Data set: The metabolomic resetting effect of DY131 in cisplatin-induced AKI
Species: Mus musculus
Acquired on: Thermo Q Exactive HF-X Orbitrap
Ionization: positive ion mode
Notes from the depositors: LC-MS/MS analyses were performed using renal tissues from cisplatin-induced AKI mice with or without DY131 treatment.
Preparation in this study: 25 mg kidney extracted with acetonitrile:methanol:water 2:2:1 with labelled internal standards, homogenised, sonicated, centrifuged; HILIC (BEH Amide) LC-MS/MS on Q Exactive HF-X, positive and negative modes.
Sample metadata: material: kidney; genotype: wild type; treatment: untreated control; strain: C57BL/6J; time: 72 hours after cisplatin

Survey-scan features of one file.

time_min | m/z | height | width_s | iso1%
3.92 | 129.1 | 4.1e5 | 6 | -
3.95 | 137.0 | 2.1e8 | 5 | 5
3.95 | 269.1 | 3.2e7 | 5 | 10
3.95 | 537.2 | 9.0e6 | 5 | 25
3.95 | 404.1 | 3.4e6 | 5 | 18
3.95 | 178.1 | 1.5e6 | 5 | 9
3.95 | 291.1 | 1.4e6 | 12 | 12
3.95 | 110.0 | 8.1e5 | 5 | -
3.95 | 380.1 | 4.4e5 | 6 | -
3.95 | 119.0 | 3.8e5 | 5 | -
3.96 | 327.1 | 6.7e5 | 5 | -
3.96 | 136.6 | 4.2e5 | 5 | -
3.99 | 559.1 | 7.7e5 | 8 | -
3.99 | 141.1 | 7.7e5 | 18 | -
3.99 | 130.1 | 4.1e5 | 6 | -
4.01 | 240.1 | 1.6e6 | 5 | 17
4.02 | 199.1 | 3.7e5 | 6 | -
4.07 | 136.1 | 2.8e7 | 24 | -
4.07 | 102.1 | 3.5e5 | 57 | -
4.08 | 158.1 | 7.5e5 | 11 | -
4.13 | 146.0 | 3.0e6 | 10 | -
4.18 | 260.2 | 7.4e5 | 5 | 16
4.19 | 152.1 | 3.3e6 | 4 | -
4.19 | 174.0 | 5.2e5 | 4 | -
4.24 | 158.1 | 7.9e5 | 7 | 9
4.27 | 134.0 | 5.6e5 | 11 | -
4.29 | 144.1 | 1.0e6 | 29 | -
4.29 | 298.1 | 3.9e5 | 50 | -
4.29 | 792.6 | 3.7e5 | 9 | 54
4.30 | 806.6 | 5.8e5 | 7 | 54
4.33 | 316.2 | 2.3e6 | 4 | 17
4.35 | 112.1 | 6.5e6 | 31 | 4
4.35 | 546.3 | 7.6e5 | 5 | 26
4.35 | 244.1 | 5.0e5 | 5 | 12
4.38 | 385.3 | 4.6e5 | 5 | 29
4.41 | 361.3 | 1.2e6 | 5 | 28
4.42 | 806.6 | 7.4e5 | 4 | 53
4.42 | 792.6 | 5.7e5 | 6 | -
4.42 | 122.1 | 5.6e5 | 20 | -
4.44 | 223.1 | 4.6e5 | 18 | -
